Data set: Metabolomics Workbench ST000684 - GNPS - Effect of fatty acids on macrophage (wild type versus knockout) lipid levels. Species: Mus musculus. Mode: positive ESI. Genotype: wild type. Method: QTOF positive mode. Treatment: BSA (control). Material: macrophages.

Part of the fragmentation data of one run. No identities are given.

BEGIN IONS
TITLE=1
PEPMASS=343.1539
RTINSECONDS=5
59.0629 44
84.0822 39
88.1133 54
98.9774 25
105.0341 72
127.0901 13
129.0520 19
156.9640 13
163.0762 270
180.9738 14
238.9150 34
240.2269 21
241.9902 39
251.0138 52
256.1608 50
260.0541 12
260.9083 12
260.9505 34
282.2626 38
282.8759 13
282.9689 57
298.1836 17
301.1461 102
302.1445 999
325.2673 38
326.1781 55
327.0022 50
327.0727 74
END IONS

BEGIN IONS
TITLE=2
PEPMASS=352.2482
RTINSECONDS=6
59.0617 78
74.0975 999
84.0799 68
95.0844 96
107.0868 15
111.0459 15
121.0939 26
149.0181 46
159.0673 18
195.1197 26
197.1329 20
202.9206 13
203.1348 20
204.9382 14
244.9296 30
251.1245 15
260.1655 38
269.1744 16
279.0914 71
291.9565 24
310.1841 25
311.1487 17
317.2858 17
334.1886 61
335.1982 35
335.2821 462
335.3146 40
352.2436 981
END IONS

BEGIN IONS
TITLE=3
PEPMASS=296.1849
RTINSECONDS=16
121.0264 30
149.0210 999
205.0823 187
279.1550 212
END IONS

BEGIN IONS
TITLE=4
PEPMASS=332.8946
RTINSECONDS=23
136.9393 999
234.9168 733
251.0447 10
332.8951 307
END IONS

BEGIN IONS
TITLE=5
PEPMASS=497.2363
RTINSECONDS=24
136.9395 249
218.9428 206
234.9170 109
300.9449 85
316.9199 247
317.1165 13
317.9254 6
332.8950 50
398.9239 82
414.8968 22
497.2355 999
END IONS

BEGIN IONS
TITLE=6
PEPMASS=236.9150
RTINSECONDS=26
98.9744 26
136.9395 579
138.9376 999
159.0302 13
176.8758 45
177.0902 11
179.1126 12
219.0949 17
236.9165 483
END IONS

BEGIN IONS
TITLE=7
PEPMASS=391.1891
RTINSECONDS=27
71.0884 8
94.9254 7
112.8960 41
136.9400 23
138.9403 14
149.0229 132
167.0358 22
210.8752 8
248.9357 7
249.0307 10
286.9135 13
290.1794 9
291.1504 10
291.1692 14
292.8753 93
293.0269 9
293.0576 36
293.0878 14
293.1164 18
300.1733 10
309.0674 12
309.1064 16
331.1489 8
347.0648 9
356.2422 16
373.2382 16
374.2427 194
391.1890 999
END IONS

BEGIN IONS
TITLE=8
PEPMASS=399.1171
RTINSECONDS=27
120.9657 25
136.9391 633
170.1022 12
202.9693 24
218.9413 359
234.9154 112
269.0709 18
299.1564 13
300.9459 482
301.0782 19
301.0925 12
301.1120 16
301.1416 56
310.2217 21
316.9191 283
317.0524 33
317.1153 999
327.2340 14
328.2361 70
339.0662 11
346.2441 76
364.2466 18
364.2652 20
381.2556 12
END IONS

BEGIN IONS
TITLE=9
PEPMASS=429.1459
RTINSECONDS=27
136.9387 17
136.9763 10
166.9501 26
218.9431 19
249.0245 10
255.0995 5
270.8866 8
286.9653 5
299.0918 6
330.9505 15
331.0154 6
331.0682 31
331.1339 7
331.1515 5
346.9457 8
346.9990 6
347.1181 16
347.1759 8
411.1349 61
411.2315 7
429.1469 999
END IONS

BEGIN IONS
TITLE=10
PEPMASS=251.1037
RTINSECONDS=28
59.0515 569
95.0840 116
117.0702 181
117.0937 225
121.0283 191
123.0759 132
123.1193 212
135.0735 111
143.0839 228
149.0246 999
149.0574 146
165.1363 123
168.0061 186
175.1317 537
176.8808 216
177.0446 127
177.0846 191
178.0835 207
191.1059 231
191.1407 429
193.1157 166
205.0886 103
205.1187 222
215.1787 105
216.1228 175
233.1082 396
233.1558 247
234.0948 110
END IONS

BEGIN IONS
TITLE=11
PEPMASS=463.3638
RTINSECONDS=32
88.1123 595
376.2606 116
463.3640 999
END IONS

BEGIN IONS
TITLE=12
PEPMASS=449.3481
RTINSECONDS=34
74.0974 132
376.2584 122
449.3480 999
END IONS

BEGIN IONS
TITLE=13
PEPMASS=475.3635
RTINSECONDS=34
59.0623 58
60.0646 15
72.0430 10
83.0834 8
88.0766 8
88.1130 98
89.0707 23
89.1159 27
99.0924 15
100.0944 7
100.1119 53
105.0684 14
119.0842 22
120.0926 10
135.0817 8
197.0856 10
267.1127 6
302.1813 22
317.1135 8
363.1799 9
376.2591 578
387.1872 32
414.2034 9
415.2096 104
416.2175 25
440.2441 7
457.3464 7
475.3613 999
END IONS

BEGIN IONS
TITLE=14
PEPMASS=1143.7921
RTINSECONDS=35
376.2586 599
393.2853 999
394.2906 11
751.5115 351
768.5373 938
769.5388 15
1143.7928 306
END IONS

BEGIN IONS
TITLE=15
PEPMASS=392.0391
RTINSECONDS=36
85.0677 60
111.0765 59
123.0842 78
149.0228 727
150.0235 170
209.1219 54
211.1639 54
250.1885 59
271.9389 69
279.1679 55
292.1930 112
292.2069 80
293.1776 96
302.1967 65
308.1926 98
311.2204 157
325.2051 51
328.2418 59
339.1897 69
341.2281 69
343.2001 69
343.2548 275
357.1787 71
357.2233 71
357.2721 71
374.2342 203
375.2506 999
376.2584 936
END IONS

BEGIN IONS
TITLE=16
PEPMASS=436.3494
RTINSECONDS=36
292.2025 17
293.1859 22
302.1848 37
376.2596 999
377.2626 104
END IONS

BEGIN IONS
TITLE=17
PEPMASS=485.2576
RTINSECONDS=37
71.0618 999
97.0773 100
98.0741 27
99.0919 134
124.9924 102
207.1559 58
218.1135 80
245.0430 169
365.1868 26
365.2812 26
409.1713 82
417.2274 83
422.1284 28
424.8659 56
424.9953 223
425.1241 571
425.1461 237
468.2712 117
END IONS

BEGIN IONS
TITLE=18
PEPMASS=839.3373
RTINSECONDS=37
88.1129 29
425.1362 241
453.1675 898
463.3647 839
464.3683 999
654.5542 11
839.3447 213
END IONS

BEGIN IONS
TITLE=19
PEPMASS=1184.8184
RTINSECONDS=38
434.3120 999
809.5607 435
1184.8116 275
END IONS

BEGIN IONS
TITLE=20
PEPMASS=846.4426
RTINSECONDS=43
119.0848 89
135.0804 25
281.1411 36
397.1974 30
415.2112 999
432.2372 553
471.3161 25
846.4453 421
END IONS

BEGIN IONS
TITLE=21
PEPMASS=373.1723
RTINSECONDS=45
59.0623 715
88.1149 43
133.0965 15
193.0929 21
230.2496 60
260.2015 12
263.2332 23
271.9400 69
305.2103 13
306.2069 23
306.2204 25
312.9607 15
313.1021 26
313.2357 41
315.2666 19
320.2767 45
324.2267 28
337.2616 18
338.2369 13
338.2752 55
341.2260 12
355.2588 39
355.2904 32
356.1121 70
356.2076 16
356.2486 48
356.2819 29
373.1776 999
END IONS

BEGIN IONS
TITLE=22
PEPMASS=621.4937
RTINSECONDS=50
212.2372 10
230.2470 868
231.2506 22
301.1419 10
343.2243 36
392.2543 31
621.4905 999
END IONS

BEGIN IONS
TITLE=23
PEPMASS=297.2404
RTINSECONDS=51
59.0635 15
95.0838 15
121.0271 38
122.0315 31
125.1012 14
137.0930 17
147.1240 26
149.0220 999
149.0961 15
149.1280 17
150.0252 886
161.1284 12
169.1217 17
183.1420 19
196.9211 15
203.1813 15
205.0844 101
206.0895 262
238.1554 21
251.1983 14
261.2133 22
265.0229 14
265.2016 17
279.2008 15
279.2310 167
280.1610 354
280.1959 31
297.2431 168
END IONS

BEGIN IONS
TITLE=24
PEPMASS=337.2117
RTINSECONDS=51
59.0625 774
59.0826 8
119.0833 14
216.9500 21
254.1507 23
256.1934 9
277.2332 18
279.0943 34
279.2079 10
295.1873 11
305.2034 9
319.2248 9
319.2487 12
319.2667 9
320.1807 16
337.2162 999
END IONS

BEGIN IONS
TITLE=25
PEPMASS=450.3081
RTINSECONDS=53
59.0621 79
74.0973 13
75.1017 7
84.0791 7
88.1144 30
104.0770 8
119.0851 94
133.1022 7
135.0766 10
137.0953 11
149.1291 13
235.1688 7
241.1477 9
300.2876 14
305.2404 6
309.2403 8
344.3227 12
351.1353 7
386.2984 7
392.2626 48
397.3100 17
399.3153 9
401.2242 9
415.3217 27
432.3198 13
433.1779 304
433.3045 22
450.3068 999
END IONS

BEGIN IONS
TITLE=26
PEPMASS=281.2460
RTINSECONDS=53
55.0584 19
57.0725 23
91.0526 14
93.0324 16
95.0838 29
109.1024 21
121.0287 55
122.0304 48
123.0364 32
123.1172 24
125.0948 14
127.0861 14
133.0961 14
147.1187 23
149.0221 536
150.0258 770
151.0276 999
161.0047 14
167.1441 14
198.0933 15
206.0909 78
207.0908 162
239.1548 17
245.2238 25
249.1830 24
263.2066 41
263.2418 49
281.2442 105
END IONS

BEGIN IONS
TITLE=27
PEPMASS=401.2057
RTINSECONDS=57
59.0622 590
88.1121 248
89.1149 90
159.1119 9
169.0922 6
174.9509 12
239.1331 7
240.1289 11
250.9929 7
256.9636 11
274.2746 8
296.8815 8
296.9608 56
299.1475 16
319.1158 6
333.2802 13
334.2458 23
335.1276 13
338.8807 8
340.9325 13
341.0988 38
341.2125 30
343.2266 17
366.2574 33
383.2903 36
384.2893 14
401.2047 999
END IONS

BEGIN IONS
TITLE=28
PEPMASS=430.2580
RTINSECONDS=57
88.1127 999
115.0739 254
133.0956 14
159.1182 14
251.1874 17
311.2773 14
313.1443 34
331.2341 15
339.2563 15
345.2383 30
349.3085 38
363.2585 15
377.2486 11
377.3075 16
381.2759 34
394.2642 16
395.2662 51
395.2993 67
395.3166 57
412.2310 11
412.2845 25
412.3069 17
412.3202 28
413.2329 260
413.2881 43
413.3169 63
413.3608 11
430.2603 761
END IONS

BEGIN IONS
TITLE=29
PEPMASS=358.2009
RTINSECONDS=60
91.0533 47
149.0229 64
149.1340 51
165.0676 49
165.0895 56
175.1473 47
193.1191 55
205.0844 48
229.0439 45
256.9633 482
263.2359 122
277.1992 50
281.2140 88
298.1642 55
300.2717 45
300.2882 69
305.2442 87
309.2089 125
309.2401 90
313.1402 168
323.2531 118
323.2834 61
340.2837 44
341.0947 999
341.1797 44
341.2318 159
341.2598 87
358.2025 490
END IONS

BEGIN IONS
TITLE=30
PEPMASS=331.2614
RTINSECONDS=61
65.0407 17
91.0539 511
92.0570 286
122.0317 17
131.0843 21
133.1010 18
145.0979 19
149.0220 665
150.0255 502
169.0997 17
203.1740 24
205.0846 168
206.0875 281
211.1452 22
215.1408 18
215.1777 20
229.1564 24
239.0659 20
240.0717 47
247.1666 26
264.2022 29
282.2163 20
295.2388 25
313.1379 36
313.2541 63
314.1442 999
314.2505 17
331.2608 671
END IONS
